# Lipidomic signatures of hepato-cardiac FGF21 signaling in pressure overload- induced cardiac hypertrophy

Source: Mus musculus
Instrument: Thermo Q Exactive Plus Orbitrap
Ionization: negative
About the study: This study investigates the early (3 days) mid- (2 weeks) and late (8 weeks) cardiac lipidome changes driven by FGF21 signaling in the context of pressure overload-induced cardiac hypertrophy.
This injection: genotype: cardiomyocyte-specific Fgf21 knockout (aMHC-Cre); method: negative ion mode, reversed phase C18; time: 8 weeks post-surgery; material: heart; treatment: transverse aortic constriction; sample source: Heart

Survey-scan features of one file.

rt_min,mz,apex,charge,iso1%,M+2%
12.26,220.8769,2.5e5,-,-,-
12.26,224.8798,1.5e5,-,-,-
12.26,918.6612,7.0e4,-,-,-
12.30,198.8636,2.2e5,-,-,-
12.30,218.8773,1.3e5,-,-,-
12.30,245.8159,7.5e4,-,-,-
12.30,195.8544,6.9e4,-,-,-
12.30,1187.7429,6.0e4,-,-,-
12.31,247.8922,1.7e5,-,-,-
12.31,293.1798,6.6e4,-,-,-
12.32,245.9033,7.2e4,-,-,-
12.33,164.8943,3.9e5,-,-,-
12.33,248.8257,3.8e5,-,-,-
12.33,159.8837,3.3e5,-,-,-
12.33,163.8865,2.0e5,-,-,-
12.33,180.9724,1.1e5,-,-,-
12.33,178.9768,9.7e4,-,-,-
12.34,1185.7368,2.0e5,1,68,-
12.37,247.8238,1.3e5,-,-,-
12.37,244.8291,6.2e4,-,-,-
12.38,178.8577,1.3e5,-,-,-
12.44,259.9011,7.8e4,-,-,-
12.45,740.5613,1.2e5,1,50,-
12.45,796.5876,7.4e4,1,50,-
12.46,298.8674,7.4e4,-,-,-
12.48,333.8567,3.9e5,-,-,-
12.48,258.9009,3.2e5,-,-,-
12.48,221.8783,1.5e5,-,-,-
12.48,218.8773,1.3e5,-,-,-
12.48,304.8661,1.2e5,-,-,-
12.48,176.8583,7.8e4,-,-,-
12.48,869.6766,6.6e4,-,-,-
12.49,816.6138,8.4e4,-,-,-
12.49,245.0041,6.4e4,-,-,-
12.54,330.8577,3.3e5,-,-,-
12.55,848.6308,8.9e4,-,-,-
12.55,840.6230,7.1e4,-,-,-
12.56,178.8577,1.4e5,-,-,-
12.56,212.9973,8.2e4,-,-,-
12.57,870.5644,7.5e4,-,-,-
12.57,723.5361,6.2e4,-,-,-
12.59,581.5270,6.2e4,-,-,-
12.60,215.8454,6.8e4,-,-,-
12.61,839.6199,1.2e5,-,-,-
12.61,176.8582,8.5e4,-,-,-
12.61,763.6045,8.2e4,-,-,-
12.61,403.0215,6.1e4,-,-,-
12.61,183.8551,6.1e4,-,-,-
12.62,847.6275,3.0e5,-,-,-
12.62,951.5063,2.0e5,1,63,23
12.62,609.5581,1.8e5,1,40,-
12.62,902.5025,1.6e5,1,72,-
12.62,473.2830,9.9e4,-,-,-
12.62,243.9529,9.2e4,-,-,-
12.62,302.8654,8.5e4,-,-,-
12.63,212.9102,1.2e5,-,-,-
12.63,950.5078,1.0e5,-,-,-
12.67,300.9920,7.4e4,-,-,-
12.68,845.6672,2.6e5,-,-,-
12.68,301.8664,8.4e4,-,-,-
12.72,176.8581,6.8e4,-,-,-
12.72,445.0122,6.0e4,-,-,-
12.75,176.8583,7.4e4,-,-,-
12.77,240.9112,1.1e5,-,-,-
12.77,212.9973,6.2e4,-,-,-
12.78,158.8919,3.8e5,-,-,-
12.79,334.8557,3.9e5,-,-,-
12.79,216.8791,2.3e5,-,-,-
12.79,202.8564,1.1e5,-,-,-
12.82,624.5580,1.5e5,1,48,-
12.85,178.8577,1.3e5,-,-,-
12.88,243.9057,2.4e5,-,-,-
12.88,338.8581,2.2e5,-,-,-
12.89,332.8561,2.1e5,-,-,-
12.90,197.8558,8.7e4,-,-,-
12.90,195.8544,7.2e4,-,-,-
12.91,205.8770,1.3e5,-,-,-
12.91,241.8253,8.2e4,-,-,-
12.92,178.8577,1.4e5,-,-,-
12.92,197.8514,9.1e4,-,-,-
12.95,341.8848,1.5e5,-,-,-
12.95,246.9013,7.1e4,-,-,-
12.95,366.8074,5.9e4,-,-,-
12.96,219.8748,1.8e5,-,-,-
12.96,173.8813,1.2e5,-,-,-
12.96,236.8415,1.1e5,-,-,-
12.96,206.8784,7.7e4,-,-,-
12.98,218.8773,1.1e5,-,-,-
12.99,910.6558,6.1e4,-,-,-
13.00,656.5844,9.6e4,1,49,-
13.00,192.8554,7.1e4,-,-,-
13.00,212.9972,6.3e4,-,-,-
13.01,792.6135,1.9e5,1,54,-
13.01,204.8782,1.2e5,-,-,-
13.01,249.8919,9.7e4,-,-,-
13.01,209.8799,8.0e4,-,-,-
13.01,177.9075,6.4e4,-,-,-
13.01,247.8988,6.2e4,-,-,-
13.03,207.8778,1.9e5,-,-,-
13.03,152.9102,8.2e4,-,-,-
